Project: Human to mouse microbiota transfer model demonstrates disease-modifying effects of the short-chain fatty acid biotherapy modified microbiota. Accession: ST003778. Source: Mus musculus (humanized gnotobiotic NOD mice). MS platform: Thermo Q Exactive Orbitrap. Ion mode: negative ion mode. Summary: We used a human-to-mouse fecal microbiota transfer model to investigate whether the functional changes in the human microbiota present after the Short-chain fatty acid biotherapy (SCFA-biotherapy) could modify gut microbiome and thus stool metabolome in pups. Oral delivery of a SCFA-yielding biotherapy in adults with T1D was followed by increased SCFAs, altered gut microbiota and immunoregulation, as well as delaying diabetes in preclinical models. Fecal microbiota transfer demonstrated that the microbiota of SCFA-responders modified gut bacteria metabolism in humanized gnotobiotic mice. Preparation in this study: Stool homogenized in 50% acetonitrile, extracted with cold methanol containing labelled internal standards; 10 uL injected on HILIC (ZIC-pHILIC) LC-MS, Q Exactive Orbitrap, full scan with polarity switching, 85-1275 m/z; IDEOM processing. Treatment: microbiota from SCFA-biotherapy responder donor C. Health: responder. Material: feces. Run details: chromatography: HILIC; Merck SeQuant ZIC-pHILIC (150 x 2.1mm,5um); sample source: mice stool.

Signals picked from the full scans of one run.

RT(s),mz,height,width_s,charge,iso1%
15,106.0409,8.4e5,14,-,-
33,106.0409,8.4e5,4,-,-
48,106.0409,1.0e6,7,1,5
123,94.9804,6.1e5,73,-,-
126,106.0409,9.5e5,5,1,5
137,106.0409,1.1e6,5,-,-
155,106.0409,1.2e6,4,1,5
170,94.9804,8.9e5,55,-,-
175,713.4728,2.8e5,9,1,44
176,487.3048,8.8e5,11,1,30
182,654.4603,3.7e5,10,-,-
183,865.4996,1.1e6,17,1,59
183,460.2413,2.9e5,5,-,-
184,449.2475,3.1e5,6,-,-
184,96.9695,2.6e5,14,-,-
185,616.4603,1.9e6,17,-,-
185,529.6418,1.1e6,13,-,-
185,509.7500,7.0e5,8,-,-
185,666.0586,5.7e5,11,1,55
185,589.4704,4.4e5,8,-,-
185,427.2548,3.3e5,6,-,-
186,738.5080,1.3e6,12,-,-
186,653.5101,1.2e6,14,-,-
186,461.2486,1.2e6,14,-,-
186,602.4441,1.0e6,15,-,-
186,326.2249,8.5e5,15,-,-
186,653.4563,7.7e5,13,-,-
186,453.8597,7.5e5,13,-,-
186,571.4361,3.5e5,6,-,-
187,495.3476,9.4e5,10,-,-
187,559.4715,3.8e5,10,-,-
187,527.6462,3.0e5,8,-,-
187,627.4404,2.9e5,8,-,-
188,566.4779,1.3e6,14,-,-
188,552.4628,1.1e6,14,-,-
188,578.3540,3.5e5,6,-,-
188,89.0209,2.5e5,6,-,-
189,574.4508,2.4e6,15,1,40
189,588.4673,1.6e6,12,-,-
189,639.4950,1.5e6,13,-,-
189,660.3567,1.1e6,11,-,-
189,489.2759,1.0e6,14,-,-
189,567.4611,9.4e5,8,-,-
189,654.5136,6.9e5,7,-,-
189,555.4407,5.9e5,10,-,-
189,630.4763,5.9e5,11,-,-
189,326.1871,4.9e5,3,-,-
189,464.2912,4.4e5,8,-,-
190,551.3355,1.2e6,10,-,-
190,505.2985,1.1e6,10,1,39
190,557.4562,1.1e6,11,-,-
190,607.4565,7.3e5,5,-,-
190,452.3494,6.7e5,5,-,-
190,480.2863,6.5e5,5,-,-
190,375.2568,6.4e5,4,-,-
190,157.1229,5.1e5,5,-,-
190,493.2598,4.7e5,8,-,-
190,381.3368,4.6e5,6,-,-
191,527.3035,1.7e6,16,-,-
191,736.5179,1.3e6,13,-,-
191,591.4624,7.7e5,8,-,-
191,461.3260,6.9e5,5,-,-
192,286.2223,1.4e6,13,-,-
192,535.3056,1.4e6,9,-,-
192,553.3471,9.1e5,7,-,-
192,309.1734,6.7e5,5,-,-
192,429.3728,2.2e6,14,-,-
192,415.3579,1.9e6,13,-,-
192,593.4773,1.8e6,12,-,-
192,496.2762,1.4e6,5,-,-
193,550.3232,1.4e6,10,-,-
193,548.3051,1.2e6,9,-,-
193,511.3428,1.0e6,6,-,-
193,312.1717,8.5e5,5,-,-
194,552.3368,2.6e6,13,-,-
194,564.3377,1.9e6,16,-,-
194,453.3580,1.7e6,9,-,-
195,535.2690,1.2e6,9,-,-
198,445.3317,2.4e6,15,-,-
199,339.1995,2.9e6,18,-,-
199,321.1086,2.7e6,14,-,-
199,297.2797,2.3e6,9,-,-
199,509.2523,2.2e6,7,-,-
200,441.3000,2.4e6,10,-,-
200,447.3468,1.8e6,11,-,-
201,479.2815,2.5e6,14,-,-
201,250.1440,2.3e6,12,-,-
202,345.2428,2.1e6,15,-,-
203,265.1477,2.9e6,11,-,-
203,247.6367,2.6e6,14,-,-
203,92.0653,2.1e6,40,-,-
204,285.2703,2.5e6,15,-,-
205,549.2852,2.9e6,15,-,-
205,275.2013,2.5e6,13,-,-
206,353.2689,2.4e6,14,-,-
206,211.1337,2.2e6,16,-,-
207,455.2410,2.8e6,31,-,-
208,265.2168,2.9e6,17,-,-
208,479.3181,2.0e6,4,-,-
209,297.2794,2.3e6,12,-,-
